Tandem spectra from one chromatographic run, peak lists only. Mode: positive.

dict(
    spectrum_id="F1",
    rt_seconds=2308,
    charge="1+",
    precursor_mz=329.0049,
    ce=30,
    peaks=[
    (98.9848,999),
    (159.0416,70),
    (174.9926,97),
    (176.9902,52)
]
)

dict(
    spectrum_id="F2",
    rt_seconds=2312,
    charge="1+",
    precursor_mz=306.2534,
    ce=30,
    peaks=[
    (69.0707,383),
    (70.0741,165),
    (111.1175,999),
    (112.1208,827),
    (113.1241,78),
    (200.1730,92)
]
)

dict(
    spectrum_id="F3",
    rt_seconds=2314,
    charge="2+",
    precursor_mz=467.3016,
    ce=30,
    peaks=[
    (73.0293,164),
    (80.0555,164),
    (87.0449,102),
    (89.0605,999),
    (91.5893,168),
    (91.5948,157),
    (98.4167,71),
    (102.0683,159),
    (133.0863,841),
    (134.0896,79),
    (139.9261,78),
    (155.0993,101),
    (177.1126,296),
    (199.1263,84),
    (221.1386,110),
    (248.6743,77),
    (283.1759,84),
    (320.4225,97),
    (339.9011,89),
    (479.7979,94),
    (846.1258,93)
]
)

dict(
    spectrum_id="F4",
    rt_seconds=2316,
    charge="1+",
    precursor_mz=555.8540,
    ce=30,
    peaks=[
    (65.0128,679),
    (122.9249,910),
    (224.9910,789),
    (410.4823,999)
]
)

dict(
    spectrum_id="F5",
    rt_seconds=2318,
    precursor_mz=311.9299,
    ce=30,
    peaks=[
    (82.1050,296),
    (91.0549,999),
    (98.9846,508),
    (106.9510,662),
    (149.0242,522),
    (160.9025,408),
    (176.8756,675),
    (229.1928,379),
    (251.0458,673),
    (251.8385,362),
    (252.0529,459)
]
)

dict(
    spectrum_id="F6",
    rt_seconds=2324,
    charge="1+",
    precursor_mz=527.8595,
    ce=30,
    peaks=[
    (60.0395,518),
    (104.0253,641),
    (110.1281,581),
    (122.9253,741),
    (230.0811,649),
    (255.2648,631),
    (336.8050,685),
    (422.2657,799),
    (422.8025,999),
    (485.8157,843)
]
)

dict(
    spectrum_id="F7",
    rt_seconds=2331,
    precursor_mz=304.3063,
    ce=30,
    peaks=[
    (69.0707,271),
    (111.1174,999),
    (112.1208,77),
    (199.1696,73)
]
)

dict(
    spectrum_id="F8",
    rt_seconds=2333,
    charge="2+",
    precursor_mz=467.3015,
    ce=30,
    peaks=[
    (70.9302,64),
    (73.0292,69),
    (81.9172,72),
    (87.0447,122),
    (89.0605,999),
    (91.5931,311),
    (98.2102,85),
    (102.0682,159),
    (133.0864,740),
    (146.9897,80),
    (177.1126,270),
    (265.2508,84),
    (284.5908,98)
]
)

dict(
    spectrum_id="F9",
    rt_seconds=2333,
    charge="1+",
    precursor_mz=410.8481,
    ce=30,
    peaks=[
    (55.9197,79),
    (76.9561,87),
    (103.1211,90),
    (122.9252,999),
    (139.9151,261),
    (147.9762,84),
    (190.9124,139)
]
)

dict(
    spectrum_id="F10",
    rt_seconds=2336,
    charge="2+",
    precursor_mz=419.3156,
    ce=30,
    peaks=[
    (64.4829,178),
    (65.9606,197),
    (67.4771,170),
    (71.0862,720),
    (85.1017,271),
    (87.7483,177),
    (88.1339,200),
    (91.5943,833),
    (104.8391,185),
    (112.8966,302),
    (114.8930,273),
    (149.0234,999),
    (265.4407,200),
    (273.9468,217),
    (445.0442,231),
    (626.0019,244)
]
)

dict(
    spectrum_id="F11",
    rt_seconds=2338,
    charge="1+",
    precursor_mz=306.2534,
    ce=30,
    peaks=[
    (69.0707,391),
    (70.0741,170),
    (111.1175,999),
    (112.1208,879),
    (113.1241,86),
    (200.1729,87)
]
)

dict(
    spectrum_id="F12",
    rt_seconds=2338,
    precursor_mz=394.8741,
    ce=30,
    peaks=[
    (77.7728,100),
    (91.5917,439),
    (91.5970,114),
    (108.8246,101),
    (122.9250,999),
    (127.7218,122),
    (139.9151,124),
    (140.5792,111),
    (151.0290,142),
    (154.2653,118),
    (346.4313,105),
    (362.5952,140)
]
)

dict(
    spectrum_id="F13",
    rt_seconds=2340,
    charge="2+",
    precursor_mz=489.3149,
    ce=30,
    peaks=[
    (68.5262,106),
    (70.8532,109),
    (74.9883,101),
    (80.0561,112),
    (89.0605,999),
    (91.5914,509),
    (92.6737,119),
    (95.1628,138),
    (132.3901,118),
    (133.0862,974),
    (174.6257,133),
    (177.1123,303),
    (181.8404,115),
    (969.4567,152)
]
)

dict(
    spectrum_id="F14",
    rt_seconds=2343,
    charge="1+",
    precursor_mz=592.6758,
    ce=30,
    peaks=[
    (65.8504,20),
    (65.8543,40),
    (65.9619,13),
    (65.9658,20),
    (91.5920,17),
    (592.6759,999)
]
)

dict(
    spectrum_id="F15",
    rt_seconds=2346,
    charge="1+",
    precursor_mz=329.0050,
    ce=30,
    peaks=[
    (98.9848,999),
    (159.0415,76),
    (174.9918,92)
]
)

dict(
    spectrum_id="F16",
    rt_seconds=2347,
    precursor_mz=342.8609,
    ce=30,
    peaks=[
    (71.0865,46),
    (98.9848,172),
    (101.0241,261),
    (119.0350,67),
    (122.9250,999),
    (132.0449,131),
    (139.9152,206),
    (174.9926,61),
    (190.9122,47),
    (327.0799,71)
]
)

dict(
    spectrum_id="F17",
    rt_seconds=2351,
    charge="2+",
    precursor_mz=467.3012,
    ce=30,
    peaks=[
    (66.6784,58),
    (73.0290,109),
    (79.3702,58),
    (87.0447,143),
    (89.0606,999),
    (91.5901,168),
    (91.5962,110),
    (102.0679,89),
    (105.7896,67),
    (112.3112,52),
    (122.9246,72),
    (124.0811,83),
    (133.0862,709),
    (138.8537,56),
    (140.5179,59),
    (177.1126,273),
    (392.1157,74),
    (599.9448,74),
    (771.6877,73),
    (879.9182,74)
]
)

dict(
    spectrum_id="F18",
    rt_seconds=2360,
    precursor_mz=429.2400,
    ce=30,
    peaks=[
    (92.1279,398),
    (96.1197,440),
    (113.9318,429),
    (122.9251,999),
    (124.9225,518),
    (139.9151,579),
    (148.0524,492),
    (246.0532,495),
    (258.8377,492),
    (327.0785,588)
]
)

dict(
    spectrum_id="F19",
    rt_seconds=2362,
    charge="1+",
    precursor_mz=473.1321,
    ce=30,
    peaks=[
    (79.0347,643),
    (122.9251,999),
    (139.9151,554),
    (158.1765,639),
    (275.8799,632),
    (318.8960,736),
    (436.9547,579),
    (468.1455,649),
    (473.1291,666)
]
)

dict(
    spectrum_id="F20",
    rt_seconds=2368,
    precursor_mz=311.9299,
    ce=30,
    peaks=[
    (79.9569,372),
    (91.0551,659),
    (106.9514,628),
    (108.9498,563),
    (149.0235,756),
    (160.9014,692),
    (176.8757,580),
    (251.0469,999),
    (272.1396,447)
]
)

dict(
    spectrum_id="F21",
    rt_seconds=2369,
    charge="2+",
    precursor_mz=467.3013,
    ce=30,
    peaks=[
    (72.6705,72),
    (73.0294,70),
    (73.0654,70),
    (80.0551,160),
    (87.0446,91),
    (88.7630,94),
    (89.0605,999),
    (91.5946,282),
    (107.0707,78),
    (109.2887,74),
    (124.0815,158),
    (131.5033,74),
    (133.0862,753),
    (134.1624,78),
    (177.1128,214),
    (179.1883,80),
    (193.5808,78),
    (221.1392,83),
    (527.0206,106),
    (740.2587,99)
]
)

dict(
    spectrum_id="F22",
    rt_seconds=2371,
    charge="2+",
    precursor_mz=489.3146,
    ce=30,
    peaks=[
    (80.0551,169),
    (88.8386,142),
    (89.0607,999),
    (91.5944,538),
    (99.2514,134),
    (101.2189,135),
    (120.5158,147),
    (122.9250,211),
    (133.0862,855),
    (148.3453,160),
    (166.8553,140),
    (241.0396,164),
    (274.7720,145),
    (305.4080,154),
    (336.8088,146),
    (376.3831,186),
    (455.9384,139),
    (462.1322,158),
    (551.1821,189),
    (740.8187,151)
]
)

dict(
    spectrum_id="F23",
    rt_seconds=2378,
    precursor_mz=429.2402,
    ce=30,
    peaks=[
    (51.0192,390),
    (58.0353,358),
    (66.9883,373),
    (72.8749,461),
    (122.9250,999),
    (276.0923,526)
]
)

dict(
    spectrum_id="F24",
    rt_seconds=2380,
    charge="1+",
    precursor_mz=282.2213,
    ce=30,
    peaks=[
    (59.0152,44),
    (71.0136,42),
    (112.8962,72),
    (134.0977,63),
    (145.0956,59),
    (149.0243,62),
    (151.0284,82),
    (196.8687,58),
    (214.9529,50),
    (223.0632,91),
    (225.0430,117),
    (240.1750,50),
    (282.2220,999)
]
)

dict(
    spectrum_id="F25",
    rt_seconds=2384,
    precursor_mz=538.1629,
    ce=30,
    peaks=[
    (73.0475,106),
    (91.0579,341),
    (123.8716,81),
    (149.0448,156),
    (167.0557,559),
    (168.0573,113),
    (169.0525,116),
    (223.0639,193),
    (225.0427,94),
    (264.8342,94),
    (283.1300,87),
    (299.0616,999),
    (300.0633,869),
    (301.0594,478),
    (330.8461,93),
    (333.1481,83),
    (344.9778,101),
    (345.9766,156),
    (346.9738,226),
    (360.0311,138),
    (361.0242,89),
    (401.8780,100),
    (403.7826,98),
    (407.8190,120),
    (416.0319,89),
    (417.0355,145),
    (425.8277,272),
    (481.8170,179)
]
)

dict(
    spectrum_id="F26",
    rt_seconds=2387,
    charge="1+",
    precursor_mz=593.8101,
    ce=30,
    peaks=[
    (69.0760,362),
    (104.1093,380),
    (122.9249,999),
    (130.0538,390),
    (180.9257,469),
    (310.3129,446),
    (400.2278,475)
]
)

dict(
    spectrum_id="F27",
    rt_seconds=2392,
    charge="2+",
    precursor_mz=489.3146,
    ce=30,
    peaks=[
    (73.6833,110),
    (86.4312,112),
    (87.0445,172),
    (89.0604,999),
    (90.2366,104),
    (91.5927,610),
    (96.0938,102),
    (104.1552,117),
    (122.9247,233),
    (123.0171,112),
    (124.0807,154),
    (124.3830,129),
    (133.0864,964),
    (142.6842,123),
    (147.9135,118),
    (165.8463,123),
    (177.1120,293),
    (180.7573,121),
    (189.5458,122),
    (340.7970,290),
    (359.0241,167),
    (430.7929,229),
    (633.9474,170),
    (740.3380,189),
    (978.2489,155)
]
)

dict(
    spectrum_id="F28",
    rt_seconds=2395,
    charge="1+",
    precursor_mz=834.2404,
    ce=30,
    peaks=[
    (91.0578,999),
    (167.0554,660),
    (220.0476,675),
    (299.0600,790),
    (355.0663,947),
    (372.4453,630),
    (551.8510,672),
    (700.6564,869)
]
)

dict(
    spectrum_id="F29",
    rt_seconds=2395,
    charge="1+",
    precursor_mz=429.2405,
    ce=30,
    peaks=[
    (70.9760,778),
    (106.9517,998),
    (122.9252,879),
    (268.9737,746),
    (340.7986,999)
]
)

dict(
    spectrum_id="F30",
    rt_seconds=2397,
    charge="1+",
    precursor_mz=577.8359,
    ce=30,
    peaks=[
    (50.4725,168),
    (50.4861,151),
    (53.3238,140),
    (57.6287,167),
    (58.4357,175),
    (58.6383,181),
    (67.6931,175),
    (71.9569,168),
    (81.3170,178),
    (85.7516,201),
    (91.5919,999),
    (122.9250,763),
    (322.0385,230),
    (397.6115,217),
    (430.5592,251)
]
)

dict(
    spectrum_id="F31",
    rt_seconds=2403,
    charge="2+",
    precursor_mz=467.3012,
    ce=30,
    peaks=[
    (73.0291,111),
    (80.0555,147),
    (89.0605,999),
    (91.5916,208),
    (97.8212,95),
    (124.0810,85),
    (133.0864,897),
    (177.1125,301),
    (221.1379,120),
    (289.2675,101),
    (392.8117,103),
    (469.1196,118),
    (721.8586,122),
    (728.2460,110)
]
)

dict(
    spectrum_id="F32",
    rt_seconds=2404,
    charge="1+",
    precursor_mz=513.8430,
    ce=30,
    peaks=[
    (58.9558,473),
    (72.9605,507),
    (122.9251,999),
    (252.1546,671),
    (308.1420,706),
    (366.8091,858),
    (367.0956,715),
    (382.3522,596)
]
)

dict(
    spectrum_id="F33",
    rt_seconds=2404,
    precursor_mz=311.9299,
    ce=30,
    peaks=[
    (83.0429,315),
    (91.0551,847),
    (96.9219,522),
    (98.9847,864),
    (106.9515,454),
    (108.9494,402),
    (109.0457,364),
    (149.0241,933),
    (176.8749,576),
    (251.0489,999),
    (300.6736,417),
    (304.0341,398)
]
)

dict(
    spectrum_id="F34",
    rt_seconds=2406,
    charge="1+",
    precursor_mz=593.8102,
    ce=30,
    peaks=[
    (56.0611,433),
    (86.0858,564),
    (111.8846,457),
    (121.9250,500),
    (122.9250,999),
    (154.8465,546),
    (386.4529,573),
    (447.1773,570),
    (461.0658,565),
    (589.5388,503)
]
)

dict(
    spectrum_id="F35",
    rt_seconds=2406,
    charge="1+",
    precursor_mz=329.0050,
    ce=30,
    peaks=[
    (98.9847,999),
    (124.9229,55),
    (159.0424,64),
    (174.9922,103),
    (176.9892,43)
]
)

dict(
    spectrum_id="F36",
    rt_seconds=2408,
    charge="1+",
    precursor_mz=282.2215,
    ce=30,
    peaks=[
    (57.0754,37),
    (107.1024,50),
    (112.8970,81),
    (114.8937,71),
    (151.0285,77),
    (208.1773,47),
    (225.0430,66),
    (282.2215,999)
]
)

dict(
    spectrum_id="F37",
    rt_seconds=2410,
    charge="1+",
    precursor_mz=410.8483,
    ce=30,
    peaks=[
    (51.5448,56),
    (71.1754,78),
    (91.5910,161),
    (91.5957,79),
    (109.6693,73),
    (122.9251,999),
    (135.2811,70),
    (139.9151,152),
    (169.3296,81),
    (175.6367,79),
    (190.9131,98),
    (209.4598,75),
    (225.4928,92)
]
)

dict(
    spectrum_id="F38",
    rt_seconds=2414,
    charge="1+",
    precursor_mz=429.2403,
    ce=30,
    peaks=[
    (122.9249,999),
    (124.9225,688),
    (137.1641,511),
    (227.7525,485)
]
)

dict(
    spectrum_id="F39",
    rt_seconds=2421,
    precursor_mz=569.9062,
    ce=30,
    peaks=[
    (63.0325,608),
    (99.8552,754),
    (112.8956,915),
    (359.2918,999)
]
)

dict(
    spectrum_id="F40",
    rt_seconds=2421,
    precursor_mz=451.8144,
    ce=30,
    peaks=[
    (51.0523,183),
    (55.9603,151),
    (56.0614,177),
    (75.0448,419),
    (93.0555,999),
    (94.9303,258),
    (109.8775,195),
    (112.8963,419),
    (126.9155,236),
    (181.8230,245),
    (269.0923,321),
    (346.2290,205)
]
)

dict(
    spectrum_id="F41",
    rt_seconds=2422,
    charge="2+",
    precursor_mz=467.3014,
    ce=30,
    peaks=[
    (68.2694,62),
    (73.0288,79),
    (80.0559,67),
    (87.0444,96),
    (89.0605,999),
    (91.2425,69),
    (91.5913,167),
    (100.8994,62),
    (102.0682,140),
    (119.3981,68),
    (126.0921,70),
    (133.0863,826),
    (134.8491,66),
    (155.0992,146),
    (177.1129,188),
    (424.5846,82),
    (505.9602,101),
    (763.2034,84)
]
)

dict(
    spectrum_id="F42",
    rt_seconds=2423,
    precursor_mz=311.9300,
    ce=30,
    peaks=[
    (85.9310,378),
    (90.9774,493),
    (91.0548,715),
    (106.9512,652),
    (149.0241,603),
    (160.9017,664),
    (251.0472,999),
    (305.1249,439)
]
)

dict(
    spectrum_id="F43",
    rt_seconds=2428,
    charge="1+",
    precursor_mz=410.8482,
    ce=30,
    peaks=[
    (80.8841,61),
    (81.9818,60),
    (83.8818,68),
    (102.9414,54),
    (106.9513,63),
    (122.9250,999),
    (139.8976,59),
    (139.9151,185),
    (147.8375,64),
    (176.8836,72),
    (190.9123,135),
    (332.8642,69)
]
)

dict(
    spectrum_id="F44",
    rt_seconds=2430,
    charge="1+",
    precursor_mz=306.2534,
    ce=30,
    peaks=[
    (69.0707,352),
    (70.0741,159),
    (111.1175,999),
    (112.1207,829),
    (113.1241,74),
    (200.1731,78)
]
)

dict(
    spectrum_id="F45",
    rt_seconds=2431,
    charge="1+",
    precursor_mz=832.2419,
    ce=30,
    peaks=[
    (73.0473,470),
    (91.0579,797),
    (147.9924,292),
    (167.0560,397),
    (201.0504,361),
    (210.2140,311),
    (225.0428,331),
    (239.0952,759),
    (264.0157,336),
    (285.9675,361),
    (299.0624,999),
    (355.0699,851),
    (359.0295,396),
    (415.0367,370),
    (437.3341,340),
    (500.6081,325),
    (761.2500,327)
]
)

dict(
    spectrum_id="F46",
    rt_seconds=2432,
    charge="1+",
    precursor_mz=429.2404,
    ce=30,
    peaks=[
    (54.4995,393),
    (56.8102,385),
    (59.6758,343),
    (63.2166,389),
    (78.1332,382),
    (91.5902,999),
    (91.5961,919),
    (122.9257,581),
    (124.9232,511),
    (159.4975,460),
    (184.0007,467),
    (210.7333,479),
    (231.4751,528),
    (256.5380,491)
]
)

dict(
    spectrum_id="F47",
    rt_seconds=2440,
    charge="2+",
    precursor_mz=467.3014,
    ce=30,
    peaks=[
    (71.3342,124),
    (73.0292,134),
    (74.5750,100),
    (80.0551,104),
    (87.0447,124),
    (89.0606,999),
    (91.5941,214),
    (102.0682,192),
    (110.8835,98),
    (118.5413,123),
    (133.0862,804),
    (155.1000,152),
    (177.1124,329),
    (211.2728,114),
    (238.9616,114),
    (273.6125,115),
    (358.1680,107),
    (652.6230,128)
]
)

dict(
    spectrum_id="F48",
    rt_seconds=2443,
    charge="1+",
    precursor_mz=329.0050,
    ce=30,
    peaks=[
    (98.9848,999),
    (116.9952,43),
    (159.0425,67),
    (174.9924,111),
    (176.9897,53)
]
)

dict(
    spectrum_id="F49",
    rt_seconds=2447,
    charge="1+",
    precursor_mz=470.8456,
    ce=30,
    peaks=[
    (53.0244,147),
    (70.8782,152),
    (78.4992,151),
    (87.6835,182),
    (91.5925,999),
    (94.7190,155),
    (171.5922,169),
    (173.2745,184),
    (233.3591,166),
    (338.8035,341)
]
)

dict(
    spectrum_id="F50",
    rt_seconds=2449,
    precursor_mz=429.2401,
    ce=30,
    peaks=[
    (72.0938,563),
    (122.9258,736),
    (124.9234,999),
    (134.8800,611),
    (348.4201,741)
]
)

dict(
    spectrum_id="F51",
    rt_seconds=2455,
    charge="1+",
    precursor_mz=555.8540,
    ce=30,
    peaks=[
    (65.0419,372),
    (84.0479,358),
    (122.9253,588),
    (179.8457,428),
    (300.2157,433),
    (422.8015,999),
    (423.8111,490),
    (514.2919,492)
]
)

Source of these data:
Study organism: Reticulitermes speratus
Instrument: Q Exactive
This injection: isolate: QF_MT548; organism: Reticulitermes speratus; tissue: Queen food
Accession: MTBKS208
